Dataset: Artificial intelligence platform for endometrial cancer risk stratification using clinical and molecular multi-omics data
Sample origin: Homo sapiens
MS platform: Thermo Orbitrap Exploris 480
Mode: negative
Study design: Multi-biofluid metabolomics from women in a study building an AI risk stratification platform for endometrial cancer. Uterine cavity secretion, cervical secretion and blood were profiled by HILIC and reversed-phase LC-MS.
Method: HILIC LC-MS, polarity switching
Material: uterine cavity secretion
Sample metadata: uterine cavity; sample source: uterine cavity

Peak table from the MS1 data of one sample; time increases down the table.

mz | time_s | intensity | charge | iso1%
265.026 | 58 | 7.1e5 | - | -
581.455 | 58 | 6.8e5 | - | -
231.064 | 58 | 6.2e5 | - | -
551.467 | 58 | 5.4e5 | - | -
523.377 | 58 | 4.8e5 | - | -
457.154 | 58 | 4.8e5 | - | -
281.241 | 58 | 4.5e5 | - | -
565.447 | 58 | 4.5e5 | - | -
495.346 | 58 | 4.3e5 | - | -
599.465 | 58 | 4.1e5 | - | -
358.093 | 58 | 3.9e5 | - | -
472.350 | 58 | 3.4e5 | - | -
595.411 | 58 | 3.3e5 | - | -
149.061 | 59 | 4.0e6 | - | -
207.008 | 59 | 3.7e6 | - | -
190.087 | 59 | 2.5e6 | 1 | 11
99.009 | 59 | 2.2e6 | - | -
71.050 | 59 | 2.0e6 | - | -
234.077 | 59 | 1.6e6 | - | -
447.252 | 59 | 1.5e6 | - | -
331.249 | 59 | 1.3e6 | - | -
419.317 | 59 | 1.2e6 | - | -
506.289 | 59 | 1.1e6 | - | -
555.442 | 59 | 1.1e6 | 1 | 41
218.024 | 59 | 7.5e5 | - | -
182.013 | 59 | 5.1e5 | - | -
561.414 | 59 | 5.1e5 | - | -
811.531 | 59 | 4.2e5 | - | -
339.254 | 59 | 4.1e5 | - | -
497.361 | 59 | 3.4e5 | - | -
179.997 | 60 | 3.3e6 | - | -
594.482 | 60 | 2.2e6 | - | -
103.004 | 60 | 1.8e6 | - | -
579.439 | 60 | 1.8e6 | 1 | 37
503.411 | 60 | 1.7e6 | 1 | 49
213.150 | 60 | 1.3e6 | - | -
615.461 | 60 | 1.3e6 | 1 | 39
300.091 | 60 | 6.8e5 | - | -
321.059 | 60 | 4.7e5 | - | -
884.537 | 60 | 4.3e5 | - | -
286.185 | 60 | 4.1e5 | - | -
567.463 | 60 | 3.6e5 | - | -
173.118 | 60 | 3.5e5 | - | -
303.085 | 60 | 3.0e5 | - | -
281.152 | 60 | 3.2e6 | 1 | 16
391.285 | 60 | 2.5e6 | 1 | 30
134.047 | 60 | 2.1e6 | - | -
165.092 | 60 | 2.1e6 | - | -
605.406 | 60 | 8.2e5 | 1 | 50
1125.736 | 60 | 7.4e5 | 1 | 70
145.014 | 60 | 7.1e5 | - | -
539.372 | 60 | 5.6e5 | - | -
569.240 | 60 | 4.7e5 | - | -
142.020 | 60 | 3.7e5 | - | -
214.018 | 60 | 3.6e5 | - | -
333.207 | 60 | 3.6e5 | - | -
421.332 | 61 | 1.4e6 | 1 | 33
535.400 | 61 | 1.2e6 | 1 | 34
141.092 | 61 | 1.1e6 | - | -
298.257 | 61 | 1.0e6 | - | -
296.082 | 61 | 7.9e5 | - | -
97.041 | 61 | 6.0e5 | - | -
383.274 | 61 | 5.0e5 | - | -
413.267 | 61 | 4.9e5 | - | -
403.306 | 61 | 4.1e5 | - | -
162.056 | 61 | 3.8e5 | - | -
292.301 | 61 | 3.7e5 | - | -
1169.762 | 61 | 3.7e5 | - | -
329.248 | 61 | 3.6e5 | - | -
356.103 | 61 | 3.5e5 | - | -
197.118 | 61 | 3.1e5 | - | -
293.034 | 61 | 3.0e5 | - | -
129.092 | 62 | 3.1e6 | - | -
220.061 | 62 | 1.3e6 | - | -
119.017 | 62 | 1.2e6 | - | -
76.970 | 62 | 1.1e6 | - | -
469.331 | 62 | 7.7e5 | - | -
156.991 | 62 | 5.5e5 | - | -
199.134 | 62 | 5.0e5 | - | -
467.293 | 62 | 4.9e5 | - | -
176.013 | 62 | 4.5e5 | - | -
437.304 | 62 | 4.5e5 | - | -
154.947 | 62 | 4.4e5 | - | -
150.989 | 62 | 4.1e5 | - | -
112.999 | 62 | 3.7e6 | - | -
288.778 | 62 | 1.7e6 | - | -
158.061 | 62 | 1.2e6 | - | -
427.216 | 62 | 1.1e6 | 1 | 32
591.391 | 62 | 7.2e5 | - | -
290.775 | 62 | 5.6e5 | - | -
176.998 | 62 | 5.5e5 | - | -
504.273 | 62 | 5.5e5 | - | -
187.051 | 62 | 4.4e5 | - | -
168.999 | 63 | 8.2e5 | - | -
511.304 | 63 | 4.7e5 | - | -
744.552 | 63 | 3.7e5 | - | -
289.039 | 63 | 3.4e5 | - | -
613.445 | 63 | 3.2e5 | - | -
196.011 | 64 | 1.6e6 | - | -
197.079 | 64 | 1.1e6 | - | -
